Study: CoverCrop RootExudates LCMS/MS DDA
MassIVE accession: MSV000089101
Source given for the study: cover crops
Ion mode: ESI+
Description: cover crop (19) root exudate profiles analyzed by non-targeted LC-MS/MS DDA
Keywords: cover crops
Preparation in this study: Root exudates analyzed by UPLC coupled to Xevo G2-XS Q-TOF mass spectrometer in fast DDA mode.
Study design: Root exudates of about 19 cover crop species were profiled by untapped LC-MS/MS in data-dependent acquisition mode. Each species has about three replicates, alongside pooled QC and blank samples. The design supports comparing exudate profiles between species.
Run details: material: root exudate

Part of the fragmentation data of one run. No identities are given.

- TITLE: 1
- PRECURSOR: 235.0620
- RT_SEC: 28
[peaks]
(102.0544 36)
(102.0614 16)
(102.0654 11)
(114.0567 29)
(132.0648 100)
(138.0571 24)
(158.0992 8)
(189.0869 9)
(191.1532 9)
(218.1178 11)

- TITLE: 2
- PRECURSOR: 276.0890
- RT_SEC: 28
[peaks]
(84.0461 100)
(121.0789 4)
(126.0605 4)
(130.0503 67)
(144.0688 8)
(144.1041 13)
(146.0924 6)
(150.0556 5)
(168.0679 6)
(195.0835 4)

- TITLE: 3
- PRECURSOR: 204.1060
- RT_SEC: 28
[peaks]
(84.0432 14)
(85.0393 100)
(99.0446 10)
(127.0511 7)
(130.0490 8)
(138.0539 12)
(155.0447 16)
(158.1199 9)
(173.0638 10)
(204.1045 24)

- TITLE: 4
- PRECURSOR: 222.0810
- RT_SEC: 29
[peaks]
(91.0551 74)
(107.0497 37)
(108.0523 5)
(118.0413 71)
(119.0497 41)
(124.0439 6)
(135.0442 100)
(148.0904 5)
(163.0361 5)
(163.0443 5)

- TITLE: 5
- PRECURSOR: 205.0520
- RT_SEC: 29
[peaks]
(84.0461 8)
(85.0401 100)
(105.0538 7)
(109.0398 9)
(113.0370 7)
(124.0756 11)
(144.0811 9)
(155.0481 12)
(160.1079 8)
(160.1189 6)

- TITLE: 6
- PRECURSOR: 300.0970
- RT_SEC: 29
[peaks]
(100.0442 21)
(111.0589 22)
(112.0432 22)
(126.0581 66)
(132.0656 52)
(138.0898 25)
(149.0712 27)
(172.0721 100)
(222.0873 24)
(239.1119 21)

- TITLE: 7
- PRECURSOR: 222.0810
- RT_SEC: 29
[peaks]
(90.0442 10)
(91.0547 80)
(107.0500 43)
(118.0413 53)
(119.0498 48)
(124.0389 8)
(124.0469 5)
(135.0441 100)
(136.0462 5)
(163.0382 5)

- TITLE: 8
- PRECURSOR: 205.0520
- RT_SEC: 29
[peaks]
(85.0407 100)
(112.0366 4)
(113.0266 7)
(126.0461 5)
(127.0512 4)
(143.0613 4)
(145.0788 4)
(155.0467 13)
(160.1110 9)
(188.1084 4)

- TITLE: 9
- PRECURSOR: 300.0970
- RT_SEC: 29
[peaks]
(112.0377 26)
(132.0675 25)
(139.0988 31)
(172.0771 100)
(221.1034 33)
(222.0937 21)
(225.1590 23)
(240.1055 22)
(251.1019 35)
(258.1096 25)

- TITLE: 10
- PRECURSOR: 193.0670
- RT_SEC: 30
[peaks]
(79.0547 19)
(103.0550 24)
(105.0694 100)
(107.0488 24)
(115.0570 9)
(133.0653 35)
(135.0441 25)
(135.0525 14)
(148.1158 12)
(150.0930 16)

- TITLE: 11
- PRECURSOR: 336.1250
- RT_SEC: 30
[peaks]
(97.0399 22)
(111.0569 10)
(124.0403 15)
(135.0807 18)
(147.0811 23)
(155.0452 22)
(173.0568 48)
(212.1070 43)
(240.1039 100)
(241.1048 12)

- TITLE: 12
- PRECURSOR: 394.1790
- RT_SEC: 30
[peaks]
(99.0548 3)
(135.0804 2)
(226.1446 13)
(244.0806 2)
(244.1548 100)
(245.1579 8)
(262.1658 3)
(358.1833 3)
(376.1908 6)
(376.2059 10)
